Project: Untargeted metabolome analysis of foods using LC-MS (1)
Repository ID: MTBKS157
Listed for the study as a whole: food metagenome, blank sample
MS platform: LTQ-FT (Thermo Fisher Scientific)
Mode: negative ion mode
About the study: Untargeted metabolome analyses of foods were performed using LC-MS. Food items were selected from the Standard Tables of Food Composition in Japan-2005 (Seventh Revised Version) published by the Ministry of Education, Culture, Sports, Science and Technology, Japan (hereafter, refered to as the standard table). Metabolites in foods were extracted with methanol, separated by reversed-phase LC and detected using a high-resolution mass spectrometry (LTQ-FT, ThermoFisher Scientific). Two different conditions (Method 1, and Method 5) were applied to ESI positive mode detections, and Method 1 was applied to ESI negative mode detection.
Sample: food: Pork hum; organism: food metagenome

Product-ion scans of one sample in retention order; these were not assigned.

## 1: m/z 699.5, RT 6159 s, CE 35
peak              Mass              RelativeIntensity
1                 447.4             667
2                 448.4             86
3                 457.0             45
4                 476.4             48
5                 647.9             44
6                 655.1             151
7                 663.3             48
8                 664.6             123
9                 673.4             69
10                683.0             197
11                683.7             1000
12                684.6             333
13                685.6             642
14                686.7             389

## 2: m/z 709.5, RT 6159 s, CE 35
peak              Mass              RelativeIntensity
1                 277.3             450
2                 293.3             88
3                 295.3             873
4                 311.3             882
5                 369.1             224
6                 385.1             206
7                 387.4             604
8                 571.6             86
9                 589.6             342
10                590.5             104
11                655.6             76
12                662.5             134
13                663.3             1000
14                664.3             94

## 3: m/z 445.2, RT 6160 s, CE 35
peak              Mass              RelativeIntensity
1                 353.3             533
2                 354.2             262
3                 355.2             228
4                 382.4             220
5                 383.4             242
6                 387.2             259
7                 388.4             299
8                 389.4             252
9                 401.3             1000
10                408.4             287
11                409.4             502
12                417.4             298
13                426.4             461
14                427.3             647

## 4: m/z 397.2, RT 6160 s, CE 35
peak              Mass              RelativeIntensity
1                 209.3             174
2                 225.3             237
3                 265.3             131
4                 279.3             697
5                 281.3             87
6                 285.2             89
7                 325.3             1000
8                 329.4             421
9                 333.3             273
10                335.4             92
11                343.4             594
12                349.3             107
13                351.4             619
14                379.4             200

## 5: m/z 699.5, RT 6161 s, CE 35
peak              Mass              RelativeIntensity
1                 295.3             182
2                 431.4             65
3                 447.3             680
4                 448.3             221
5                 476.6             72
6                 628.1             62
7                 642.7             85
8                 643.5             74
9                 665.7             63
10                673.8             49
11                683.6             948
12                684.5             377
13                685.7             1000
14                686.6             503

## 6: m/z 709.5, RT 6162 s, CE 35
peak              Mass              RelativeIntensity
1                 277.3             492
2                 295.3             697
3                 296.4             55
4                 311.3             558
5                 369.0             241
6                 385.1             226
7                 387.4             472
8                 388.5             49
9                 571.4             118
10                589.5             316
11                590.4             52
12                655.4             84
13                663.2             1000
14                691.6             55

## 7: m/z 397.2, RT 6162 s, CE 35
peak              Mass              RelativeIntensity
1                 114.0             105
2                 209.3             246
3                 225.2             243
4                 239.3             103
5                 265.2             170
6                 279.3             799
7                 281.3             199
8                 325.4             1000
9                 329.4             247
10                333.4             293
11                343.3             667
12                351.4             607
13                353.3             269
14                379.4             418

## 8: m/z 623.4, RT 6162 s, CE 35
peak              Mass              RelativeIntensity
1                 299.2             210
2                 321.5             224
3                 365.2             188
4                 535.0             215
5                 543.6             209
6                 549.5             192
7                 551.5             203
8                 563.5             300
9                 569.4             531
10                579.5             389
11                586.8             218
12                587.5             612
13                604.5             339
14                605.6             1000

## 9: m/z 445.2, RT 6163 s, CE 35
peak              Mass              RelativeIntensity
1                 145.2             337
2                 278.0             219
3                 353.3             237
4                 381.1             317
5                 387.6             226
6                 388.5             378
7                 390.5             314
8                 400.3             296
9                 401.4             1000
10                407.4             217
11                408.1             319
12                409.3             669
13                426.4             261
14                427.3             678

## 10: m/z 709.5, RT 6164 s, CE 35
peak              Mass              RelativeIntensity
1                 277.3             469
2                 293.2             63
3                 295.3             971
4                 311.3             678
5                 369.1             342
6                 385.2             203
7                 387.4             552
8                 571.6             100
9                 589.6             383
10                590.5             64
11                653.1             62
12                655.2             91
13                663.2             1000
14                664.1             184

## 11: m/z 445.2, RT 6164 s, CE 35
peak              Mass              RelativeIntensity
1                 259.3             233
2                 353.1             207
3                 354.4             187
4                 373.4             274
5                 383.5             256
6                 388.5             756
7                 389.3             211
8                 400.5             276
9                 401.5             1000
10                407.1             350
11                408.3             467
12                409.6             290
13                426.4             286
14                427.3             374

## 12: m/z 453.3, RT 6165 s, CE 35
peak              Mass              RelativeIntensity
1                 407.4             1000
2                 435.1             64

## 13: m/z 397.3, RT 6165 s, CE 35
peak              Mass              RelativeIntensity
1                 209.2             103
2                 225.3             132
3                 265.3             130
4                 279.4             274
5                 281.4             128
6                 319.3             67
7                 325.3             1000
8                 329.3             73
9                 333.4             209
10                343.4             644
11                351.5             280
12                353.4             147
13                361.3             85
14                379.4             384

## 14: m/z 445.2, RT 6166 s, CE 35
peak              Mass              RelativeIntensity
1                 257.3             142
2                 262.3             135
3                 354.3             192
4                 371.2             237
5                 383.6             135
6                 387.2             181
7                 388.4             231
8                 397.4             141
9                 400.5             296
10                401.6             1000
11                407.5             729
12                408.4             300
13                409.2             260
14                427.4             597

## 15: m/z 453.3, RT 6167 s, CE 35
peak              Mass              RelativeIntensity
1                 407.3             1000
2                 435.1             59

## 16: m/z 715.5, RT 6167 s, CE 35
peak              Mass              RelativeIntensity
1                 433.4             202
2                 461.4             244
3                 467.2             109
4                 482.8             133
5                 648.4             159
6                 656.1             111
7                 659.4             117
8                 661.1             211
9                 678.9             271
10                679.7             145
11                680.4             112
12                696.5             1000
13                697.6             530
14                699.6             264

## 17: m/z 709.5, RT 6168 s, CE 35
peak              Mass              RelativeIntensity
1                 295.4             438
2                 296.3             544
3                 311.3             405
4                 312.2             276
5                 313.4             220
6                 387.4             463
7                 388.4             353
8                 431.2             351
9                 525.6             229
10                591.6             207
11                655.6             258
12                657.3             1000
13                664.3             716
14                665.3             921

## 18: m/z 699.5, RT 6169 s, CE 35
peak              Mass              RelativeIntensity
1                 295.4             126
2                 311.4             98
3                 344.3             72
4                 389.3             64
5                 447.4             621
6                 448.3             280
7                 591.4             125
8                 655.6             52
9                 665.5             62
10                682.7             77
11                683.7             1000
12                684.7             345
13                685.7             914
14                686.7             331

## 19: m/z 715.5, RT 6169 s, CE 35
peak              Mass              RelativeIntensity
1                 281.3             175
2                 282.4             179
3                 283.3             108
4                 461.4             226
5                 465.5             120
6                 466.9             106
7                 648.6             168
8                 669.4             200
9                 671.8             107
10                677.6             130
11                679.2             474
12                696.6             1000
13                697.6             436
14                699.7             154

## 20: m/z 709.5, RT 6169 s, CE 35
peak              Mass              RelativeIntensity
1                 277.3             328
2                 278.3             289
3                 295.4             555
4                 296.4             361
5                 311.3             378
6                 312.3             221
7                 387.4             1000
8                 388.4             420
9                 591.6             267
10                643.5             199
11                657.2             564
12                664.2             873
13                665.3             612
14                675.5             209

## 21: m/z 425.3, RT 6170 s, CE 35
peak              Mass              RelativeIntensity
1                 379.4             20
2                 391.3             1000

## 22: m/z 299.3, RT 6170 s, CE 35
peak              Mass              RelativeIntensity
1                 113.0             27
2                 163.2             22
3                 213.2             32
4                 225.0             105
5                 239.4             89
6                 252.3             185
7                 253.3             1000
8                 254.3             339
9                 255.3             219
10                263.4             50
11                271.1             22
12                280.1             60
13                281.3             417
14                283.2             92

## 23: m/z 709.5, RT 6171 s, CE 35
peak              Mass              RelativeIntensity
1                 277.3             409
2                 293.3             159
3                 295.3             991
4                 311.2             601
5                 369.1             241
6                 385.1             168
7                 387.4             396
8                 589.4             335
9                 654.4             91
10                655.6             253
11                662.6             465
12                663.3             1000
13                690.6             105
14                691.8             107

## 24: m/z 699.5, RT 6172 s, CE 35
peak              Mass              RelativeIntensity
1                 295.2             74
2                 419.4             54
3                 447.4             645
4                 448.4             214
5                 585.7             37
6                 643.5             85
7                 657.7             74
8                 663.4             44
9                 664.5             47
10                665.5             141
11                683.6             1000
12                684.7             470
13                685.7             877
14                686.7             335

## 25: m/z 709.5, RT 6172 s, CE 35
peak              Mass              RelativeIntensity
1                 277.3             292
2                 278.2             229
3                 295.2             927
4                 296.4             401
5                 312.3             221
6                 369.2             261
7                 387.4             704
8                 388.4             252
9                 525.5             413
10                590.5             336
11                657.4             792
12                664.2             1000
13                665.2             910
14                692.9             251

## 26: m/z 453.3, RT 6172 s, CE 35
peak              Mass              RelativeIntensity
1                 407.3             1000
2                 435.3             50

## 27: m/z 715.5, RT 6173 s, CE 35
peak              Mass              RelativeIntensity
1                 255.3             159
2                 281.3             262
3                 293.3             135
4                 436.4             176
5                 461.6             225
6                 657.2             215
7                 661.3             209
8                 669.8             185
9                 671.0             198
10                678.4             149
11                679.3             252
12                696.7             1000
13                697.5             303
14                699.9             245

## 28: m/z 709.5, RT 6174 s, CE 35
peak              Mass              RelativeIntensity
1                 277.3             373
2                 294.6             96
3                 295.3             604
4                 311.3             479
5                 369.1             244
6                 385.1             135
7                 387.4             406
8                 589.5             263
9                 637.7             92
10                653.4             118
11                655.7             131
12                662.2             136
13                663.2             1000
14                691.5             85

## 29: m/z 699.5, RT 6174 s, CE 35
peak              Mass              RelativeIntensity
1                 295.3             77
2                 311.4             52
3                 447.3             445
4                 448.5             109
5                 463.4             46
6                 477.2             44
7                 643.6             91
8                 655.0             79
9                 655.7             53
10                664.7             66
11                683.6             1000
12                684.8             403
13                685.7             491
14                686.8             203

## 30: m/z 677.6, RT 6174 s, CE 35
peak              Mass              RelativeIntensity
1                 269.1             677
2                 279.4             349
3                 309.4             238
4                 311.2             332
5                 587.3             226
6                 593.5             330
7                 615.8             487
8                 617.5             148
9                 619.8             292
10                623.4             432
11                633.7             344
12                641.6             224
13                658.9             322
14                659.7             1000

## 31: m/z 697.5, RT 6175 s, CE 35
peak              Mass              RelativeIntensity
1                 295.4             280
2                 405.2             319
3                 451.6             290
4                 454.2             328
5                 483.6             320
6                 629.5             267
7                 637.4             285
8                 652.7             311
9                 653.7             354
10                659.6             280
11                660.7             284
12                661.5             825
13                678.6             1000
14                679.6             834

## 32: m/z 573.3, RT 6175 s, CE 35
peak              Mass              RelativeIntensity
1                 519.4             1000

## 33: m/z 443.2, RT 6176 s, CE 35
peak              Mass              RelativeIntensity
1                 255.2             142
2                 281.3             129
3                 353.5             357
4                 387.4             614
5                 389.4             271
6                 391.4             156
7                 392.4             619
8                 393.5             112
9                 397.5             101
10                407.3             1000
11                409.4             248
12                413.2             166
13                424.4             346
14                425.4             157

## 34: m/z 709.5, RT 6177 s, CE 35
peak              Mass              RelativeIntensity
1                 277.4             464
2                 293.0             134
3                 295.2             867
4                 311.3             551
5                 369.0             225
6                 387.4             684
7                 589.4             617
8                 653.4             208
9                 655.4             404
10                662.4             476
11                663.2             1000
12                673.4             207
13                690.9             122
14                691.7             138

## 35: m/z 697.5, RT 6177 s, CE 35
peak              Mass              RelativeIntensity
1                 279.2             339
2                 280.3             237
3                 281.4             239
4                 477.6             186
5                 518.2             204
6                 621.8             195
7                 629.5             327
8                 639.6             359
9                 642.0             193
10                650.3             336
11                658.5             195
12                659.5             223
13                661.4             1000
14                679.0             395

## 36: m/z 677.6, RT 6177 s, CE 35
peak              Mass              RelativeIntensity
1                 269.3             142
2                 303.3             146
3                 309.5             182
4                 439.3             126
5                 559.6             173
6                 561.6             115
7                 591.6             142
8                 615.9             209
9                 631.4             186
10                633.0             239
11                633.7             153
12                639.5             177
13                641.4             1000
14                659.6             611

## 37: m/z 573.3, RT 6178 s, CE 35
peak              Mass              RelativeIntensity
1                 519.5             1000

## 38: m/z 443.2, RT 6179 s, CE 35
peak              Mass              RelativeIntensity
1                 253.3             140
2                 353.4             292
3                 355.3             141
4                 381.4             111
5                 387.4             850
6                 389.4             130
7                 391.3             274
8                 392.4             501
9                 399.5             195
10                407.4             1000
11                409.5             349
12                415.5             124
13                424.5             346
14                425.4             509

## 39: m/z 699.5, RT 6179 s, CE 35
peak              Mass              RelativeIntensity
1                 447.4             528
2                 448.5             78
3                 461.2             93
4                 463.4             106
5                 563.7             77
6                 619.5             90
7                 661.6             151
8                 662.8             75
9                 663.5             273
10                664.6             90
11                683.7             1000
12                684.8             225
13                685.8             981
14                699.8             139

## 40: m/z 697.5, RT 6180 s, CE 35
peak              Mass              RelativeIntensity
1                 261.2             189
2                 295.5             202
3                 568.0             193
4                 597.2             225
5                 599.1             214
6                 608.9             179
7                 615.4             282
8                 641.8             161
9                 652.6             191
10                653.5             182
11                661.5             1000
12                675.1             189
13                679.7             227
14                688.4             162

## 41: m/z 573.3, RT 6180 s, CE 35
peak              Mass              RelativeIntensity
1                 519.4             1000

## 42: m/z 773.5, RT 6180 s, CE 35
peak              Mass              RelativeIntensity
1                 405.6             666
2                 446.7             388
3                 480.3             376
4                 619.6             449
5                 687.5             402
6                 714.5             376
7                 715.5             914
8                 717.2             499
9                 719.7             933
10                726.4             452
11                729.8             454
12                736.9             543
13                738.9             386
14                755.6             1000

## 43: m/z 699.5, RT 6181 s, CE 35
peak              Mass              RelativeIntensity
1                 288.3             284
2                 362.2             391
3                 442.2             366
4                 445.5             368
5                 609.3             282
6                 623.5             329
7                 653.6             374
8                 655.4             327
9                 661.5             300
10                662.6             776
11                663.6             868
12                680.7             1000
13                683.8             516
14                684.9             446

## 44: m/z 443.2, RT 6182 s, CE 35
peak              Mass              RelativeIntensity
1                 253.8             143
2                 257.3             147
3                 283.4             123
4                 335.2             162
5                 353.4             631
6                 355.5             131
7                 387.4             891
8                 392.4             518
9                 396.8             227
10                399.1             280
11                407.4             1000
12                409.3             243
13                415.2             130
14                425.4             458

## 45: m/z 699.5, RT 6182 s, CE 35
peak              Mass              RelativeIntensity
1                 341.3             79
2                 446.8             84
3                 447.5             451
4                 585.0             55
5                 625.1             75
6                 638.4             66
7                 653.7             52
8                 655.6             64
9                 663.4             273
10                664.3             86
11                681.5             89
12                683.7             1000
13                685.1             262
14                685.7             694

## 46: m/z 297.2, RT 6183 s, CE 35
peak              Mass              RelativeIntensity
1                 251.3             1000
2                 253.3             34
3                 279.2             47

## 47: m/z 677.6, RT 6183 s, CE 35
peak              Mass              RelativeIntensity
1                 309.2             157
2                 415.3             219
3                 500.6             155
4                 549.5             210
5                 592.7             204
6                 593.7             168
7                 612.8             236
8                 614.6             162
9                 615.6             600
10                619.6             630
11                633.8             533
12                641.6             158
13                649.7             424
14                659.7             1000

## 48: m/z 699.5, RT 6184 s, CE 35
peak              Mass              RelativeIntensity
1                 288.3             137
2                 295.3             185
3                 311.0             174
4                 345.7             130
5                 442.0             271
6                 509.3             127
7                 523.6             202
8                 635.6             193
9                 640.4             179
10                661.4             376
11                662.5             570
12                663.5             1000
13                681.3             528
14                683.9             277

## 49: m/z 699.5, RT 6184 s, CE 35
peak              Mass              RelativeIntensity
1                 223.2             69
2                 385.2             37
3                 429.5             44
4                 445.3             37
5                 447.4             453
6                 624.0             36
7                 625.5             35
8                 653.8             114
9                 663.5             155
10                664.6             51
11                681.7             88
12                683.6             1000
13                684.5             104
14                685.7             479

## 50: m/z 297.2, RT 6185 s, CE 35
peak              Mass              RelativeIntensity
1                 251.3             1000
2                 253.3             33
3                 279.3             39

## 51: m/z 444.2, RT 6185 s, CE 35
peak              Mass              RelativeIntensity
1                 353.4             177
2                 387.5             1000
3                 388.5             458
4                 389.4             313
5                 391.4             323
6                 393.5             215
7                 397.4             154
8                 399.3             262
9                 400.1             163
10                407.5             599
11                408.4             259
12                409.3             267
13                410.3             166
14                425.4             470

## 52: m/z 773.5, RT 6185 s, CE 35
peak              Mass              RelativeIntensity
1                 461.3             114
2                 463.3             110
3                 521.5             146
4                 687.7             126
5                 693.9             128
6                 710.7             150
7                 713.6             712
8                 715.5             459
9                 717.3             216
10                719.1             293
11                737.7             283
12                755.3             1000
13                756.5             285
14                773.3             130

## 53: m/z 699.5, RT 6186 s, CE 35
peak              Mass              RelativeIntensity
1                 311.2             203
2                 500.3             290
3                 619.0             216
4                 619.7             170
5                 625.8             222
6                 643.4             561
7                 653.2             168
8                 661.5             264
9                 662.4             928
10                663.4             1000
11                670.6             191
12                680.6             342
13                681.8             225
14                683.7             460

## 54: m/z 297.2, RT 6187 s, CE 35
peak              Mass              RelativeIntensity
1                 251.3             1000
2                 253.3             38
3                 279.3             36

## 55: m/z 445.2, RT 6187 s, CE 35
peak              Mass              RelativeIntensity
1                 283.3             174
2                 315.5             126
3                 357.3             201
4                 371.1             186
5                 383.5             130
6                 385.5             135
7                 388.3             1000
8                 391.4             266
9                 401.4             907
10                407.5             389
11                408.4             291
12                409.5             449
13                411.4             125
14                427.3             443

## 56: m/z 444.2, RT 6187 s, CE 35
peak              Mass              RelativeIntensity
1                 353.2             336
2                 354.3             153
3                 382.0             153
4                 387.4             1000
5                 388.5             278
6                 391.1             314
7                 399.5             617
8                 400.4             336
9                 407.5             992
10                408.3             279
11                409.4             647
12                410.5             168
13                425.6             194
14                427.3             194

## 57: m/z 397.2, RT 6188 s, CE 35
peak              Mass              RelativeIntensity
1                 209.2             79
2                 225.2             172
3                 293.4             67
4                 325.3             1000
5                 333.5             139
6                 335.5             70
7                 337.2             62
8                 339.4             92
9                 343.4             981
10                351.5             343
11                353.3             132
12                367.6             74
13                369.4             93
14                379.3             317

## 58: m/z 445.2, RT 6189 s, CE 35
peak              Mass              RelativeIntensity
1                 255.6             78
2                 283.2             81
3                 335.4             98
4                 372.6             116
5                 387.5             101
6                 388.4             300
7                 400.5             151
8                 401.4             1000
9                 407.5             223
10                408.4             197
11                409.4             240
12                410.4             158
13                426.5             114
14                427.4             293

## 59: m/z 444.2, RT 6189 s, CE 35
peak              Mass              RelativeIntensity
1                 353.4             549
2                 370.1             299
3                 387.4             572
4                 388.4             251
5                 389.4             231
6                 391.6             213
7                 397.2             307
8                 399.3             496
9                 407.4             857
10                408.4             447
11                409.5             1000
12                410.4             162
13                425.4             318
14                426.3             312

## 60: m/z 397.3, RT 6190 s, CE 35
peak              Mass              RelativeIntensity
1                 209.3             138
2                 225.2             109
3                 293.3             91
4                 325.4             1000
5                 333.5             182
6                 335.5             173
7                 337.2             122
8                 339.3             66
9                 343.3             634
10                349.4             107
11                351.5             399
12                353.0             305
13                369.5             144
14                379.3             489

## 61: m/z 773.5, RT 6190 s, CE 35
peak              Mass              RelativeIntensity
1                 645.8             643
2                 655.1             247
3                 663.6             235
4                 705.3             421
5                 713.5             544
6                 714.4             355
7                 715.4             1000
8                 716.7             327
9                 717.4             391
10                729.3             321
11                735.3             398
12                755.9             842
13                756.7             423
14                757.4             337

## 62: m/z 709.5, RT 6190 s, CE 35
peak              Mass              RelativeIntensity
1                 277.4             247
2                 295.4             228
3                 311.4             189
4                 369.0             302
5                 387.4             1000
6                 388.5             139
7                 589.5             167
8                 655.5             143
9                 656.5             127
10                662.6             141
11                663.3             354
12                664.4             179
13                691.7             126
14                692.4             89

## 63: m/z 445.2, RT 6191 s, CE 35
peak              Mass              RelativeIntensity
1                 319.4             146
2                 339.2             132
3                 353.4             223
4                 369.5             137
5                 387.2             295
6                 390.5             152
7                 391.4             199
8                 401.2             1000
9                 407.4             485
10                408.5             396
11                409.5             426
12                410.4             229
13                426.8             435
14                427.6             233

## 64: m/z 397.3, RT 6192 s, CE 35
peak              Mass              RelativeIntensity
1                 209.2             124
2                 225.3             140
3                 265.4             129
4                 279.3             92
5                 325.4             991
6                 333.4             90
7                 335.5             95
8                 343.4             1000
9                 351.4             531
10                353.3             303
11                359.2             90
12                361.3             73
13                369.6             101
14                379.4             435

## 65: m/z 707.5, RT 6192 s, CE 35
peak              Mass              RelativeIntensity
1                 293.3             182
2                 297.3             227
3                 298.3             98
4                 299.3             153
5                 367.5             76
6                 623.2             58
7                 649.4             99
8                 653.5             406
9                 660.7             52
10                661.3             1000
11                669.4             63
12                670.6             103
13                688.7             171
14                689.8             133

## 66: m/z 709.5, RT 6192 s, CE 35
peak              Mass              RelativeIntensity
1                 277.3             325
2                 295.4             508
3                 311.3             291
4                 369.1             215
5                 385.0             74
6                 387.4             1000
7                 388.5             362
8                 589.5             152
9                 654.6             178
10                655.4             78
11                656.4             184
12                663.3             510
13                664.4             305
14                691.7             166

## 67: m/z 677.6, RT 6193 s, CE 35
peak              Mass              RelativeIntensity
1                 579.6             183
2                 589.0             176
3                 615.6             599
4                 616.5             561
5                 618.9             181
6                 626.2             177
7                 631.7             284
8                 640.3             182
9                 642.0             366
10                642.8             247
11                650.5             208
12                660.0             1000
13                661.0             557
14                661.8             265

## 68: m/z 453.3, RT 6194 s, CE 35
peak              Mass              RelativeIntensity
1                 407.3             1000
2                 435.2             52

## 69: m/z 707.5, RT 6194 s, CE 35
peak              Mass              RelativeIntensity
1                 293.3             171
2                 295.4             70
3                 297.3             145
4                 298.4             124
5                 311.4             68
6                 367.4             59
7                 575.9             63
8                 623.5             83
9                 653.4             394
10                660.4             99
11                661.3             1000
12                671.5             59
13                689.0             150
14                689.8             94

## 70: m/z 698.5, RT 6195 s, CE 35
peak              Mass              RelativeIntensity
1                 321.5             154
2                 341.2             367
3                 445.4             154
4                 447.5             472
5                 487.4             195
6                 601.6             204
7                 617.6             367
8                 619.4             323
9                 637.7             583
10                641.7             265
11                644.0             276
12                662.8             207
13                679.5             1000
14                683.8             235

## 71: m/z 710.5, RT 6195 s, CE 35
peak              Mass              RelativeIntensity
1                 277.3             171
2                 295.3             418
3                 311.3             288
4                 369.3             177
5                 387.4             1000
6                 388.5             181
7                 589.4             107
8                 590.5             84
9                 654.8             128
10                655.6             110
11                656.6             167
12                663.3             351
13                664.4             337
14                674.6             95

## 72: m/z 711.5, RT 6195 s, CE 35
peak              Mass              RelativeIntensity
1                 295.3             423
2                 296.3             273
3                 312.6             225
4                 369.2             220
5                 387.3             896
6                 388.4             789
7                 389.4             286
8                 581.5             249
9                 643.5             210
10                657.4             1000
11                664.1             385
12                665.4             554
13                675.0             266
14                693.5             215

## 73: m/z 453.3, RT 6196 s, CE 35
peak              Mass              RelativeIntensity
1                 407.3             1000
2                 435.1             47

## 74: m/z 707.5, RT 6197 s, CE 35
peak              Mass              RelativeIntensity
1                 293.3             189
2                 295.3             129
3                 297.2             98
4                 298.3             58
5                 299.4             80
6                 309.4             57
7                 623.3             57
8                 653.5             240
9                 661.4             1000
10                662.1             46
11                663.6             44
12                671.0             127
13                688.8             112
14                689.8             193

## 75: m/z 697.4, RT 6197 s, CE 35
peak              Mass              RelativeIntensity
1                 295.3             392
2                 311.2             688
3                 327.4             1000
4                 447.1             646
5                 605.6             408
6                 618.2             514
7                 623.8             516
8                 639.6             406
9                 651.2             421
10                653.9             543
11                660.9             637
12                661.6             797
13                662.6             655
14                679.4             682

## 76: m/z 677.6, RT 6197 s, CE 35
peak              Mass              RelativeIntensity
1                 480.4             166
2                 481.8             119
3                 547.6             107
4                 568.4             109
5                 604.6             97
6                 615.7             378
7                 616.7             195
8                 620.9             146
9                 624.2             113
10                634.6             151
11                642.1             297
12                659.8             1000
13                660.9             535
14                662.1             230

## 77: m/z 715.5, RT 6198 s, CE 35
peak              Mass              RelativeIntensity
1                 305.5             234
2                 417.5             152
3                 433.2             132
4                 461.5             170
5                 599.7             148
6                 657.7             156
7                 659.3             161
8                 670.7             127
9                 671.7             291
10                678.6             210
11                696.5             1000
12                697.6             369
13                699.2             169
14                699.8             247

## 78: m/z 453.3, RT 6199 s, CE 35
peak              Mass              RelativeIntensity
1                 407.4             1000
2                 435.2             49

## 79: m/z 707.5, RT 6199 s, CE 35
peak              Mass              RelativeIntensity
1                 277.1             207
2                 295.4             501
3                 299.4             105
4                 311.2             307
5                 387.3             825
6                 589.6             178
7                 653.4             130
8                 654.6             111
9                 655.5             253
10                662.4             1000
11                663.3             637
12                673.5             174
13                690.9             86
14                691.7             182

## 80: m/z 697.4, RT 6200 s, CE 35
peak              Mass              RelativeIntensity
1                 261.3             289
2                 269.2             238
3                 293.5             404
4                 311.4             363
5                 333.5             195
6                 343.2             216
7                 639.7             264
8                 643.5             338
9                 651.3             268
10                661.3             443
11                662.1             222
12                662.8             255
13                679.5             1000
14                683.7             244

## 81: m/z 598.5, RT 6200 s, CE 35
peak              Mass              RelativeIntensity
1                 193.0             35
2                 211.1             50
3                 227.2             137
4                 255.3             86
5                 273.2             662
6                 274.2             36
7                 281.2             48
8                 316.3             52
9                 328.1             29
10                530.7             22
11                562.6             40
12                579.6             170
13                580.5             1000
14                581.6             85

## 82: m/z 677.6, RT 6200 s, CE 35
peak              Mass              RelativeIntensity
1                 363.2             134
2                 412.9             170
3                 545.6             176
4                 566.7             111
5                 599.5             114
6                 615.8             1000
7                 617.0             137
8                 620.9             117
9                 632.5             142
10                634.7             130
11                642.1             193
12                642.7             512
13                659.5             884
14                660.7             623

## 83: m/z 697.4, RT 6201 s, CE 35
peak              Mass              RelativeIntensity
1                 268.3             153
2                 269.2             219
3                 279.2             154
4                 281.2             199
5                 293.4             117
6                 310.9             170
7                 403.3             110
8                 413.3             168
9                 475.5             180
10                579.3             133
11                623.3             230
12                625.6             243
13                650.4             210
14                679.3             1000

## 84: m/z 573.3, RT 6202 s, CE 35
peak              Mass              RelativeIntensity
1                 519.5             1000

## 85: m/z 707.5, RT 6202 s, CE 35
peak              Mass              RelativeIntensity
1                 279.1             102
2                 293.3             136
3                 295.4             375
4                 309.4             104
5                 311.2             184
6                 387.4             682
7                 653.5             221
8                 655.5             168
9                 662.5             1000
10                663.3             485
11                670.7             101
12                673.3             106
13                690.5             104
14                691.7             219

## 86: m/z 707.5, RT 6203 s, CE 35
peak              Mass              RelativeIntensity
1                 293.3             122
2                 295.4             106
3                 309.3             72
4                 367.3             51
5                 647.6             58
6                 649.7             59
7                 654.5             134
8                 661.3             1000
9                 662.4             658
10                663.8             72
11                665.3             64
12                671.3             50
13                672.3             140
14                689.8             107

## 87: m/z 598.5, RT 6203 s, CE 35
peak              Mass              RelativeIntensity
1                 211.2             107
2                 227.1             132
3                 255.3             42
4                 272.4             67
5                 273.2             653
6                 274.3             53
7                 316.3             59
8                 333.3             36
9                 530.2             33
10                559.5             29
11                562.4             41
12                579.6             77
13                580.5             1000
14                581.6             67

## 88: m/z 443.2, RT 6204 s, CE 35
peak              Mass              RelativeIntensity
1                 337.4             172
2                 353.4             515
3                 355.3             344
4                 380.4             211
5                 387.5             278
6                 389.2             174
7                 391.5             297
8                 392.4             962
9                 398.4             168
10                399.4             975
11                407.2             1000
12                415.4             198
13                424.5             243
14                425.3             290

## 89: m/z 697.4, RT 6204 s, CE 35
peak              Mass              RelativeIntensity
1                 268.2             238
2                 279.0             466
3                 311.3             199
4                 343.4             245
5                 553.5             278
6                 565.5             246
7                 597.3             597
8                 623.4             481
9                 651.5             398
10                653.6             266
11                659.0             443
12                661.1             434
13                678.6             970
14                679.4             1000

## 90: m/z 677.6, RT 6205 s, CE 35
peak              Mass              RelativeIntensity
1                 321.2             134
2                 323.4             191
3                 371.2             197
4                 408.8             110
5                 615.6             489
6                 617.7             190
7                 631.5             101
8                 633.7             237
9                 641.0             250
10                641.6             401
11                642.7             139
12                647.6             134
13                659.0             152
14                659.7             1000

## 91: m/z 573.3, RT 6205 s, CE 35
peak              Mass              RelativeIntensity
1                 519.5             1000
